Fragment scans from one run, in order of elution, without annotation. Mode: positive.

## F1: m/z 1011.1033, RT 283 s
# Mass,intensity
462.267,886
464.281,9999
465.284,2697
466.286,826
478.260,408
480.275,489
482.292,3664
483.293,1372
484.295,513
486.264,480
500.304,1505
501.310,550
503.351,829
504.281,695
516.301,1273
521.360,928
522.195,499
522.283,5707
523.292,1918
524.284,607
999.597,590
1000.603,449

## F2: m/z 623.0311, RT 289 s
# Mass,intensity
269.937,513
289.943,802
290.926,559
291.938,562
329.958,489
331.953,1177
351.958,971
353.957,461
393.969,2417
395.966,491
413.978,1550
415.971,1527
455.987,2088
457.983,702
475.992,2235
477.989,4235
478.986,505
540.005,9999
541.010,1087
558.016,3631
559.021,458
623.032,9513

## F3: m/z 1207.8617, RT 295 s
# Mass,intensity
337.253,519
355.262,5122
356.265,1468
373.272,9999
374.276,2632
391.283,686
799.573,967
800.576,585
817.583,2286
818.588,1236

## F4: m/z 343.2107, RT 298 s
# Mass,intensity
146.059,2600
147.054,1699
161.069,633
162.051,772
163.083,1195
172.043,795
184.075,663
187.085,693
191.104,557
205.057,1119
206.070,2793
207.073,749
216.057,809
219.076,3098
231.143,864
281.267,513
284.199,3740
285.195,9999
286.198,1396
300.160,587
315.176,536
328.198,532

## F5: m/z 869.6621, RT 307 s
# Mass,intensity
186.111,512
339.269,891
353.248,955
371.256,418
442.330,9999
443.333,4130
444.334,651
460.340,8212
461.344,3669
462.346,755
464.283,1665
465.288,493
478.351,652

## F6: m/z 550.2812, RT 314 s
# Mass,intensity
144.103,1872
145.106,456
147.117,426
147.971,541
148.004,9999
149.005,534
159.119,401
161.130,491
166.013,428
173.136,646
213.159,428
361.240,529
486.181,449
486.264,6318
487.264,1604
488.269,529
504.275,561
530.416,534
532.267,671
550.275,927

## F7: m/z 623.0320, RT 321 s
# Mass,intensity
287.944,426
289.945,702
290.929,458
329.954,370
331.952,1070
333.951,424
351.959,821
353.953,470
393.970,2125
413.976,1370
415.971,1419
455.987,1791
457.983,646
475.994,2354
477.989,3252
478.989,469
540.007,9228
541.011,1255
558.018,3438
623.032,9999

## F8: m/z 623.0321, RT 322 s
# Mass,intensity
269.938,419
289.943,583
331.952,933
333.952,514
351.959,761
353.956,496
393.971,1855
395.967,441
413.979,1377
415.971,1243
455.987,1756
457.985,565
475.994,2008
477.989,3768
478.991,485
540.006,9958
541.010,1108
558.018,2921
623.033,9999

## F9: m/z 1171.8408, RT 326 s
# Mass,intensity
337.253,1033
355.262,9999
356.266,2632
373.272,7265
374.276,1764
391.284,1176
745.541,586
763.552,2280
764.555,1286
781.563,4716
782.565,2464
783.567,704

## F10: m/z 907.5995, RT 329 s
# Mass,intensity
213.164,1220
255.212,1531
271.203,982
337.247,1273
355.191,1006
355.264,9901
356.259,2309
365.316,5449
366.316,1307
373.270,4963
383.329,9999
384.328,3198
401.343,2023
462.263,997
463.274,2062
464.255,972
464.286,1454
481.291,3972
482.307,1444
504.276,1021
517.306,1108
518.322,1429

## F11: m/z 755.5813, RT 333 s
# Mass,intensity
147.117,492
161.135,589
175.149,635
195.135,562
201.162,477
215.178,593
247.171,500
255.210,9999
256.213,2001
257.222,469
273.222,1252
309.258,2600
310.260,653
327.267,5390
328.270,1177
339.270,538
345.276,2622
346.280,762
355.261,1520
356.267,455
357.277,9657
358.281,3015

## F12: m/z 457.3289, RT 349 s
# Mass,intensity
98.983,454
125.094,469
145.103,442
149.136,435
155.005,427
175.114,442
184.074,427
191.174,420
209.181,397
215.182,397
239.239,609
257.234,454
258.230,510
282.270,1754
283.284,1346
313.273,9589
314.277,6825
315.273,639
327.071,499
445.340,563
457.332,9999

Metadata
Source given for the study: animalia
MS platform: maXis
Preparation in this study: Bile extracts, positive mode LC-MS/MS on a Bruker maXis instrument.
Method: positive mode LC-MS/MS, maXis
Material: bile
Dataset: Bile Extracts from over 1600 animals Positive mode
